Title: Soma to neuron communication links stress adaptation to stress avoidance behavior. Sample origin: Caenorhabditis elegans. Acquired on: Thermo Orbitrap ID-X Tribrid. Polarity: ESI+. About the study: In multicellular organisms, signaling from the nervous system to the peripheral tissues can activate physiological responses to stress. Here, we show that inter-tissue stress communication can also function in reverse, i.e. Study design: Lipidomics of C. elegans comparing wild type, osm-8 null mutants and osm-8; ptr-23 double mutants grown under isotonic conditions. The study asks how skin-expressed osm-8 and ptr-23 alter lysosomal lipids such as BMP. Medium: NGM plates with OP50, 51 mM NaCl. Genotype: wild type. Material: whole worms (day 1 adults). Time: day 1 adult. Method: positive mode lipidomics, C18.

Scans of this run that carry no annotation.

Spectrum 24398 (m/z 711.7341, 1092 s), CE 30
{"Mz": [74.7216,76.6495,86.4862,88.1121,102.1275,111.4727,151.5042], "rel": [8.6,8.4,7.5,22.9,100.0,9.3,10.1]}

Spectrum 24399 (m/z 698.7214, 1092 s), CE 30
{"Mz": [88.1121,89.1153,111.0444,328.2274], "rel": [100.0,13.4,9.7,8.3]}

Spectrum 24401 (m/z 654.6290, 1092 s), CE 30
{"Mz": [95.6894,167.7907,200.7505,228.7575,264.6326,295.6392,592.6038], "rel": [29.9,32.1,31.6,27.6,31.5,27.1,100.0]}

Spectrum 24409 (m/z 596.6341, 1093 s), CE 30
{"Mz": [65.9051,78.9979,88.1120,129.1208,177.2251], "rel": [91.6,76.1,100.0,75.7,90.1]}

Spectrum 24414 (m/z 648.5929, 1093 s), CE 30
{"Mz": [72.0523,147.1166,189.1637,291.1150,347.1771,348.1804,386.2326,441.2917,442.2951,592.3993], "rel": [54.6,22.8,11.7,14.5,43.2,36.0,13.2,48.3,100.0,32.2]}

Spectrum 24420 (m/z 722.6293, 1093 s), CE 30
{"Mz": [78.3762,107.0858,130.6739], "rel": [92.8,100.0,83.3]}

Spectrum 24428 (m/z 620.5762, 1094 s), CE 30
{"Mz": [81.0697,83.0853,88.1120,95.0856,109.1014,121.1013,123.1167,149.1324,163.1485,184.0746], "rel": [65.7,51.4,100.0,72.2,60.4,66.3,59.8,49.5,54.1,56.9]}

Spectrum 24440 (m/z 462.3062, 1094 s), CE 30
{"Mz": [59.0601,88.1119,97.0645,102.1276], "rel": [19.2,100.0,15.5,64.8]}

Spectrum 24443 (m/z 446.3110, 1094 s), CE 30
{"Mz": [59.0603,88.1118,102.1278,395.7659], "rel": [10.0,100.0,27.6,9.6]}

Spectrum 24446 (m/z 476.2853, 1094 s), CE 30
{"Mz": [75.6126,88.1120,88.1522,99.8375,100.6578,102.1276], "rel": [26.9,100.0,23.2,23.5,26.7,39.9]}

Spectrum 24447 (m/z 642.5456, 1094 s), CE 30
{"Mz": [88.1120,244.0542,250.2544,417.0670,457.7486,480.2057,623.6133,624.6236,636.8698], "rel": [37.5,30.6,54.8,37.0,33.0,30.1,61.8,100.0,30.9]}

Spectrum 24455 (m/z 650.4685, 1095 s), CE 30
{"Mz": [147.1168,266.2474,348.1811,349.1843,350.1856,442.2965,443.2975,444.3014,594.4116,650.4680], "rel": [1.2,2.2,3.1,3.8,1.5,2.8,6.5,3.8,2.4,100.0]}

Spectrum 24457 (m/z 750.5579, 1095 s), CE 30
{"Mz": [88.1119,448.3420,750.5618], "rel": [100.0,5.7,4.1]}

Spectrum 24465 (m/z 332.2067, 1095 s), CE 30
{"Mz": [60.0807,88.0324,88.1119,135.0745], "rel": [70.1,54.9,100.0,59.0]}

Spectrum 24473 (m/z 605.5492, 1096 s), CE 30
{"Mz": [95.0855,238.2527,239.2561,250.2528,251.2562,268.2632,269.2667], "rel": [3.8,43.7,20.5,100.0,45.8,16.4,7.0]}

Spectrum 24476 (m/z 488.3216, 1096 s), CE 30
{"Mz": [88.1117,99.0433,102.1278,286.8969], "rel": [100.0,22.6,31.6,19.6]}

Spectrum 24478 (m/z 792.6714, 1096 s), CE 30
{"Mz": [88.1122,95.0855,184.0733,207.8301,479.3735,523.0748,637.5946], "rel": [77.9,42.0,100.0,32.1,46.1,31.0,33.8]}

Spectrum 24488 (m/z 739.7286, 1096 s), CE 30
{"Mz": [88.1120], "rel": [100.0]}

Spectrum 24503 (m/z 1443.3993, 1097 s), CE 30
{"Mz": [184.0735,285.0103,341.0190,355.0697,359.0291,360.0310,446.2984], "rel": [100.0,38.9,34.4,86.4,48.9,34.4,27.7]}

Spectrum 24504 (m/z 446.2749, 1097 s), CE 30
{"Mz": [56.8463,83.1249,83.8608,88.1119,102.1276,131.2424,172.8340,176.3946,234.5815], "rel": [17.5,21.0,20.3,100.0,42.9,18.0,18.2,18.5,19.4]}

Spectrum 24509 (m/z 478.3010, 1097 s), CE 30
{"Mz": [88.1119], "rel": [100.0]}

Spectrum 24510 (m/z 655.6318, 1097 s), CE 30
{"Mz": [239.2557,250.2526,251.2571,252.2607,268.2628,269.2663,286.2735,287.2770,619.6177,637.6317], "rel": [18.6,65.4,87.0,33.3,34.9,30.9,34.1,15.7,27.5,100.0]}

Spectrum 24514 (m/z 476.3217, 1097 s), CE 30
{"Mz": [59.0603,88.1123,102.1274,183.9795], "rel": [52.9,100.0,51.2,31.6]}

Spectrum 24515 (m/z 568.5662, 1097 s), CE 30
{"Mz": [81.9631,284.2955,311.2958,312.3284,568.5655], "rel": [8.3,26.9,25.8,16.6,100.0]}

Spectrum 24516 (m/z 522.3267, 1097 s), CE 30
{"Mz": [72.0722,88.1121,99.0437,136.9203], "rel": [25.0,100.0,47.6,33.5]}

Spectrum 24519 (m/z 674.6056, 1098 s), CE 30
{"Mz": [74.9564,674.6055], "rel": [5.5,100.0]}

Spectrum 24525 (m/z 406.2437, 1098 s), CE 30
{"Mz": [64.0580,88.1119,102.1269,187.9250,271.1778,325.3626], "rel": [44.8,100.0,54.3,44.9,42.6,46.5]}

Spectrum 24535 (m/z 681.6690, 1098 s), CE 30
{"Mz": [95.0850,109.1008,111.0437,142.1189,287.3241,341.3075,423.3515], "rel": [87.5,61.2,76.1,54.2,56.3,100.0,65.2]}

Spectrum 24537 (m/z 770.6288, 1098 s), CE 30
{"Mz": [113.0597,118.1228,173.0815,184.0731,185.0964], "rel": [100.0,73.7,27.9,62.9,26.9]}

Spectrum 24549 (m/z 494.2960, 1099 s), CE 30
{"Mz": [67.9380,88.1120,99.0447,102.1275,102.9839,197.9468,222.2792,231.1994], "rel": [34.1,44.6,34.0,100.0,34.3,33.6,35.8,37.7]}

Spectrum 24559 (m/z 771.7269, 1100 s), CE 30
{"Mz": [95.0850,113.0599,119.0856,184.0736,679.1256], "rel": [46.4,100.0,45.9,90.5,38.9]}

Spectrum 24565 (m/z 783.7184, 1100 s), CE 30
{"Mz": [128.7287,132.1384,184.0731,226.4046], "rel": [41.7,48.2,100.0,40.6]}

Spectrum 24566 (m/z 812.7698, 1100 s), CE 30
{"Mz": [88.1119,89.1153,184.0744,264.2683,388.1733,448.0515], "rel": [100.0,5.7,6.0,4.5,3.9,3.9]}

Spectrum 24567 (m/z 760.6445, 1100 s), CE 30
{"Mz": [89.0600,133.0864,184.0733,228.8131,228.9803], "rel": [84.4,55.0,100.0,58.0,59.2]}

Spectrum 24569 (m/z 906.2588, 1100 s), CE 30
{"Mz": [149.0450,221.0845,225.0433,239.0953,281.0510,299.0626,341.0193,355.0700,359.0281,429.0880], "rel": [46.9,56.6,43.6,50.8,35.2,45.3,34.5,100.0,78.9,55.4]}

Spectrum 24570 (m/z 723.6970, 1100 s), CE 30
{"Mz": [102.1275,152.9936,223.0114,465.6736], "rel": [100.0,14.6,12.8,14.8]}

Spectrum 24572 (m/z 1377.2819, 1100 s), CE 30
{"Mz": [167.1599,250.2528,564.0554,725.5771,1358.9479], "rel": [49.7,100.0,41.8,84.3,47.4]}

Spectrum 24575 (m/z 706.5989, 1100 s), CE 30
{"Mz": [706.6326], "rel": [100.0]}

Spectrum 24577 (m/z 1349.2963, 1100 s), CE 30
{"Mz": [486.2534,626.0297,647.4756,969.9647], "rel": [83.6,88.1,92.3,100.0]}

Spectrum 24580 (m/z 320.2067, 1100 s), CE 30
{"Mz": [55.2167,55.8700,56.2233,66.6079,85.5152,125.5255,202.3308], "rel": [94.2,92.4,92.7,94.4,97.6,87.5,100.0]}

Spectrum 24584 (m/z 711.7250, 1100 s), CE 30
{"Mz": [88.1121,97.0850,130.0168,196.9848,203.7941,250.2537,266.3224], "rel": [94.4,36.4,31.6,38.9,31.3,100.0,34.1]}

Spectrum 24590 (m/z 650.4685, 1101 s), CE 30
{"Mz": [88.1117,129.8439,266.2492,270.0558,312.3735,650.4703], "rel": [10.0,8.6,16.9,8.5,8.8,100.0]}

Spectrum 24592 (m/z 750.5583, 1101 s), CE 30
{"Mz": [88.1119,150.0556,264.8059,448.3467], "rel": [100.0,7.2,3.2,8.1]}

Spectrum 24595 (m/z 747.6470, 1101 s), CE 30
{"Mz": [83.0722,89.0592,131.9361,133.0848,141.8391,318.8394,374.3900,500.0553,687.6246,747.6459], "rel": [5.9,5.3,3.3,4.1,3.0,3.4,3.7,3.8,6.5,100.0]}

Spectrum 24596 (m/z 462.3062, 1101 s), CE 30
{"Mz": [59.0604,88.1119,102.1278,331.0594], "rel": [39.8,100.0,44.6,24.7]}

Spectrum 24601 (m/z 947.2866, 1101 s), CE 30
{"Mz": [100.9975,107.0677,121.1015,350.2149], "rel": [76.3,76.6,84.0,100.0]}

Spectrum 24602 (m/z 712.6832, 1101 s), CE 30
{"Mz": [88.1124,120.9958,148.0786,191.8315,200.9978], "rel": [100.0,62.3,66.6,68.9,59.7]}

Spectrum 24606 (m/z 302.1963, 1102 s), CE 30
{"Mz": [61.4443,83.5045,98.3574,122.3234,138.4991,139.1881,219.9693], "rel": [80.5,97.3,79.2,100.0,84.9,94.1,76.0]}

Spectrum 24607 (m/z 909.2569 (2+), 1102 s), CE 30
{"Mz": [156.7308,184.0730,355.9408,572.0466,1643.3015], "rel": [12.2,100.0,11.6,11.6,14.0]}

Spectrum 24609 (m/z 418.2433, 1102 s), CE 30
{"Mz": [88.1119,102.1273,162.9291,245.9251], "rel": [100.0,33.8,25.5,34.3]}

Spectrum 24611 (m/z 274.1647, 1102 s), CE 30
{"Mz": [51.5794,88.8638,124.4953,135.8399,161.3925,183.5595], "rel": [87.3,94.9,88.2,85.1,84.3,100.0]}

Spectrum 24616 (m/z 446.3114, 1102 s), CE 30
{"Mz": [80.0886,88.1119,102.1273,329.2763], "rel": [18.8,100.0,21.6,22.0]}

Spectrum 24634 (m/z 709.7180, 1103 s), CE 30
{"Mz": [88.1120,111.1174,427.3315,496.2726,552.3354,608.3911,641.2662], "rel": [83.2,38.7,39.9,49.1,100.0,62.9,40.7]}

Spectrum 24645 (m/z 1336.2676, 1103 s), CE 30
{"Mz": [182.5898,187.3542,199.4209,320.3998], "rel": [98.3,99.1,100.0,98.2]}

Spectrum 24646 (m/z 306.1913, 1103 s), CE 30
{"Mz": [58.7221,79.5694,110.8855,192.0103,291.5208], "rel": [79.7,94.3,100.0,82.1,84.0]}

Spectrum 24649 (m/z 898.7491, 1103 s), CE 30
{"Mz": [108.5368,136.3734,168.7575,168.8184,281.5758,561.4841], "rel": [81.9,84.1,77.8,79.4,91.7,100.0]}

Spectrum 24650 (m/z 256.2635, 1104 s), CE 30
{"Mz": [57.8731,69.6564,101.1607,194.0091,256.2631], "rel": [12.4,11.3,13.5,12.0,100.0]}

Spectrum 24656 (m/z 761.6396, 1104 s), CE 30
{"Mz": [89.0591,116.0964,181.1421,184.0737,424.1292,596.9095], "rel": [83.3,55.3,67.8,100.0,64.5,62.5]}

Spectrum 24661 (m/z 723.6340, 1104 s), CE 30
{"Mz": [83.1073,102.0040,123.0817,231.8318,277.7433,423.3406,424.3466,548.1700,603.5345,604.5238], "rel": [44.6,41.5,43.3,44.1,46.1,58.5,100.0,47.6,61.7,72.0]}

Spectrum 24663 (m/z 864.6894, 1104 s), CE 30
{"Mz": [96.0774,133.1012,171.8744,184.0735,235.9423,261.2653,795.6965,798.3233,852.2775,864.6888], "rel": [5.2,1.5,1.2,5.5,1.1,1.1,1.4,1.1,1.1,100.0]}

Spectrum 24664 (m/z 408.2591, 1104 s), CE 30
{"Mz": [55.3711,56.6247,78.2564,89.7553,99.0439,223.2724], "rel": [100.0,83.8,88.9,97.2,93.3,84.1]}

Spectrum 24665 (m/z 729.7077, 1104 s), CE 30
{"Mz": [106.6206,339.2855,426.5022,666.6376], "rel": [37.3,89.9,45.1,100.0]}

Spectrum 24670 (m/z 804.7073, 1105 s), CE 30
{"Mz": [102.1278,184.0735,305.0121,662.6271,663.6192,676.7777], "rel": [83.1,100.0,25.4,32.6,93.5,29.0]}

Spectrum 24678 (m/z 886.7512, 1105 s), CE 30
{"Mz": [160.9771,175.8837,184.0735,250.2535], "rel": [38.4,39.9,54.1,100.0]}

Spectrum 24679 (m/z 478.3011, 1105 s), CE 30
{"Mz": [88.1119], "rel": [100.0]}

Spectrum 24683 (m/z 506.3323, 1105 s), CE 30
{"Mz": [57.3716,88.1120,112.6465,172.0205,392.0246], "rel": [19.1,100.0,19.2,19.0,20.5]}

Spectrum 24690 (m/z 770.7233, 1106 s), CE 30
{"Mz": [94.0591,113.0595,149.0410,166.1292,184.0741,279.9843,447.1785,451.3801], "rel": [61.6,100.0,58.7,57.1,94.2,51.9,58.3,98.9]}

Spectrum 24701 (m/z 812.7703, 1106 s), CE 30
{"Mz": [88.1120,106.0586,137.8373,184.0738,309.0975], "rel": [100.0,9.8,9.5,27.4,9.4]}

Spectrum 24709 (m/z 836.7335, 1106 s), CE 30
{"Mz": [102.8748,184.0739,292.2916,553.5718,559.4807,561.4847], "rel": [43.2,100.0,48.6,44.8,44.6,48.7]}

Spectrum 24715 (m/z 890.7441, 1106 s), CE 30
{"Mz": [107.9396,184.0732,242.8773,617.8694], "rel": [8.4,100.0,10.1,9.6]}

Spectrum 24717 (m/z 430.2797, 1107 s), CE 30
{"Mz": [51.8191,55.0486,67.5258,75.2653,88.1122,102.1276], "rel": [21.3,18.7,19.8,20.9,100.0,46.5]}

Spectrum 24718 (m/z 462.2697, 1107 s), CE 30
{"Mz": [88.1118,102.1272,110.9141,229.3536,301.5089], "rel": [100.0,39.0,16.9,20.0,18.9]}

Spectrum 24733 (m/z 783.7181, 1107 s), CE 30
{"Mz": [95.5714,111.1701,145.4423,184.0730,482.7278,611.6859], "rel": [54.2,57.1,68.3,100.0,70.8,64.4]}

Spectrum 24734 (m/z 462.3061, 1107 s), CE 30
{"Mz": [77.0057,88.1119,102.1275,126.0405], "rel": [20.8,100.0,51.6,20.5]}

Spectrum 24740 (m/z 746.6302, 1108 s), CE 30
{"Mz": [89.0598,95.0856,114.8883,133.0861,184.0739,258.2722,267.1595,447.3462,599.5073,605.5618], "rel": [89.6,61.3,43.8,100.0,57.3,40.2,47.2,43.2,59.3,67.8]}

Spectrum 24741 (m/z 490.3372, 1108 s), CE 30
{"Mz": [60.9524,88.1120,139.1514,261.8615], "rel": [16.4,100.0,18.2,17.2]}

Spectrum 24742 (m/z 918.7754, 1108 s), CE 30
{"Mz": [152.4789,236.3338,247.3825,262.3662,452.2359], "rel": [100.0,79.8,79.0,86.0,87.5]}

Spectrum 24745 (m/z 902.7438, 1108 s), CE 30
{"Mz": [109.1011,293.2113,432.7104,617.4768,629.0670,750.7440], "rel": [51.7,100.0,40.2,47.3,36.8,37.6]}

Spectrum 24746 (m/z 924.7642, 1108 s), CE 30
{"Mz": [119.0840,537.0082,789.0441], "rel": [94.2,89.7,100.0]}

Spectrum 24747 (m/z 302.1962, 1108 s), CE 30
{"Mz": [91.9718,112.9142,161.9248], "rel": [79.1,81.9,100.0]}

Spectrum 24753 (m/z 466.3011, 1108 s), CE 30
{"Mz": [50.5021,51.6198,59.9354,74.5842,88.1120,88.3434,141.7984,146.3972,263.7119], "rel": [88.0,85.7,82.1,81.8,96.8,84.1,87.7,100.0,78.4]}

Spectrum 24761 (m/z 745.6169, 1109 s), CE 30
{"Mz": [85.9526,88.1125,119.0850,159.1012,184.0746,186.8961,240.0099,389.0136,425.3633,426.3671], "rel": [40.0,41.9,43.6,70.5,60.8,37.8,42.2,44.6,90.9,100.0]}

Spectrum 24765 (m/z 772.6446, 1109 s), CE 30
{"Mz": [88.1121,184.0732,485.9825,631.5746], "rel": [62.9,100.0,16.3,23.0]}

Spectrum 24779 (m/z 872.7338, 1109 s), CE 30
{"Mz": [128.0009,214.3473,220.8213], "rel": [75.9,100.0,87.9]}

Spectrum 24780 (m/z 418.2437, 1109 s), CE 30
{"Mz": [74.0963,88.1122,102.1277,124.0639], "rel": [57.6,100.0,35.5,28.1]}

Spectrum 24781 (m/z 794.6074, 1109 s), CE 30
{"Mz": [132.1382,149.8435,184.0737,794.6083], "rel": [38.8,15.5,31.4,100.0]}

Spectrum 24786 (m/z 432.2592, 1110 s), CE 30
{"Mz": [88.1120,102.1273,207.1089,241.1391], "rel": [100.0,15.8,13.9,14.1]}

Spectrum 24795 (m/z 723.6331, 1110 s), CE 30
{"Mz": [286.2640,342.7216,609.7535], "rel": [99.5,87.3,100.0]}

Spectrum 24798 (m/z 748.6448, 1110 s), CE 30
{"Mz": [91.6758,125.7738,229.3311,252.4734], "rel": [99.2,90.1,100.0,78.3]}

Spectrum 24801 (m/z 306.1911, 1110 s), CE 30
{"Mz": [50.1528,63.2348,195.8799,254.1409], "rel": [94.8,95.5,100.0,98.2]}

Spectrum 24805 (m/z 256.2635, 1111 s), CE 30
{"Mz": [83.1127,175.0884,256.2636], "rel": [11.7,12.7,100.0]}

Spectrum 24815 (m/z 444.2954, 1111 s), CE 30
{"Mz": [88.1121,102.1278,196.1879,220.7918], "rel": [100.0,46.7,25.5,24.2]}

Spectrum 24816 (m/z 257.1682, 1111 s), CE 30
{"Mz": [68.9390,70.3767,187.6425,257.1671], "rel": [10.8,12.5,13.0,100.0]}

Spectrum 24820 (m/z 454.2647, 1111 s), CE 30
{"Mz": [88.1121,152.0836,293.1840,366.6934], "rel": [100.0,56.9,65.9,61.6]}

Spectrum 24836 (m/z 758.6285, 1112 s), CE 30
{"Mz": [81.0700,95.0855,97.1012,109.1010,113.9022,119.0858,184.0739,437.3627,445.3326,465.3960], "rel": [62.5,84.0,39.4,69.3,53.3,57.1,61.4,100.0,86.1,51.6]}

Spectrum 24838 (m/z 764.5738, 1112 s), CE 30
{"Mz": [88.1117,102.1275,134.9152,184.0743], "rel": [20.8,100.0,3.9,5.1]}

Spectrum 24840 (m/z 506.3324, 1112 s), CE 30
{"Mz": [69.3177,88.1121,93.5547,102.1273,125.6555,151.7239,387.1654], "rel": [21.5,100.0,16.1,18.5,21.1,18.9,19.2]}

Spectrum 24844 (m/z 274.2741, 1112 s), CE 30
{"Mz": [72.8899,113.0599,193.1228,274.2738], "rel": [8.8,10.1,10.9,100.0]}

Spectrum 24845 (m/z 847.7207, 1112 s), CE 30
{"Mz": [132.0674,184.0736,299.1110,308.9069], "rel": [42.9,100.0,40.3,44.3]}

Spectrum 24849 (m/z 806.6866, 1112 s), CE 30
{"Mz": [95.8912,109.1008,184.0728,205.9277,223.1508,234.1641,392.4041,406.6888,426.3418,493.3771], "rel": [21.7,25.3,100.0,19.7,24.5,18.0,18.9,20.5,20.9,20.8]}

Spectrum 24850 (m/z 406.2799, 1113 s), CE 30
{"Mz": [88.1121,181.9507,209.9444,297.2626,349.8651,391.8915], "rel": [100.0,28.1,34.3,24.0,26.2,27.9]}

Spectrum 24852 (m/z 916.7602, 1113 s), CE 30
{"Mz": [248.8226,283.7167,293.2117,321.7770,358.1140,589.5143,650.3692,869.9626], "rel": [29.2,25.1,100.0,27.5,26.5,29.7,30.9,25.8]}

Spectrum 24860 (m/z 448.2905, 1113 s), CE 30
{"Mz": [59.0600,83.9582,88.1119,216.6240], "rel": [8.5,9.2,100.0,8.3]}

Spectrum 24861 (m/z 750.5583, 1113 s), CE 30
{"Mz": [88.1120], "rel": [100.0]}

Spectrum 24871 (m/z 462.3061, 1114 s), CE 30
{"Mz": [52.4963,88.1119,91.6086,93.5388,102.1275,105.4098,194.8161], "rel": [16.2,100.0,15.8,16.0,46.7,18.7,16.8]}

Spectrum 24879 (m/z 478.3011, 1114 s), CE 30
{"Mz": [88.1119], "rel": [100.0]}

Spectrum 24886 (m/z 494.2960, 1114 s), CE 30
{"Mz": [54.4018,72.8487,73.8077,88.1123,102.1277,123.2722,257.3423], "rel": [31.3,40.0,35.3,62.7,100.0,32.6,35.6]}

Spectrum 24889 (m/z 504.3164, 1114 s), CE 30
{"Mz": [59.0603,68.9163,88.1118,102.1278], "rel": [19.1,15.1,100.0,20.0]}

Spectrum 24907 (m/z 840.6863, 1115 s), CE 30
{"Mz": [102.1277,197.0805,204.8349,250.2543,489.2471,554.1034,554.8558,561.6509,584.1729,654.1284], "rel": [100.0,32.7,16.3,20.8,19.8,18.5,18.9,19.2,19.7,27.0]}

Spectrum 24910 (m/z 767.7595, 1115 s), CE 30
{"Mz": [88.1121,102.1276,124.5335,147.3783,509.6126], "rel": [17.2,100.0,6.0,6.7,7.1]}

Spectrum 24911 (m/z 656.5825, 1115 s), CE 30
{"Mz": [93.0829,95.0846,97.1005,164.1880,182.9678,383.3254,589.7737,620.0764,656.5737], "rel": [55.0,55.9,87.4,58.7,55.5,68.5,57.8,63.3,100.0]}

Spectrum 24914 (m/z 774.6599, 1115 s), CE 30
{"Mz": [184.0736,252.5749,274.0866,377.8302], "rel": [100.0,18.1,18.6,19.1]}

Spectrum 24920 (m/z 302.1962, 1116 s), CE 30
{"Mz": [58.3633], "rel": [100.0]}

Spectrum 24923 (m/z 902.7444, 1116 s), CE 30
{"Mz": [95.0857,109.1011,154.9561,255.0000,327.9447,471.1947,485.4064,575.5060,617.4861,645.0238], "rel": [62.9,62.9,59.6,66.6,72.0,70.2,64.0,100.0,94.6,65.1]}

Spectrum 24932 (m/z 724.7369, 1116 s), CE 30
{"Mz": [77.4402,88.1119,88.6138,91.4542,107.5543,129.3974,270.8986], "rel": [11.8,100.0,11.6,11.3,12.9,11.9,13.1]}

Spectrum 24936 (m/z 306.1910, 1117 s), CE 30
{"Mz": [51.7359,57.2955,70.7414,80.9587,106.5845,113.0596,134.6831,142.3637,167.3534,222.6020], "rel": [98.0,84.6,99.6,81.4,87.2,82.7,86.3,84.7,100.0,83.3]}

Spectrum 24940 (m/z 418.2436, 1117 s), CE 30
{"Mz": [74.0964,88.1121,102.1271,124.1039], "rel": [50.0,100.0,36.0,23.9]}

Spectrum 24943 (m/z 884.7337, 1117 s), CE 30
{"Mz": [94.9386,95.0851,121.1000,184.0734,328.0839,404.0800,543.2444,796.6127,817.4230], "rel": [23.5,31.2,28.3,100.0,24.0,26.9,28.7,46.1,27.3]}
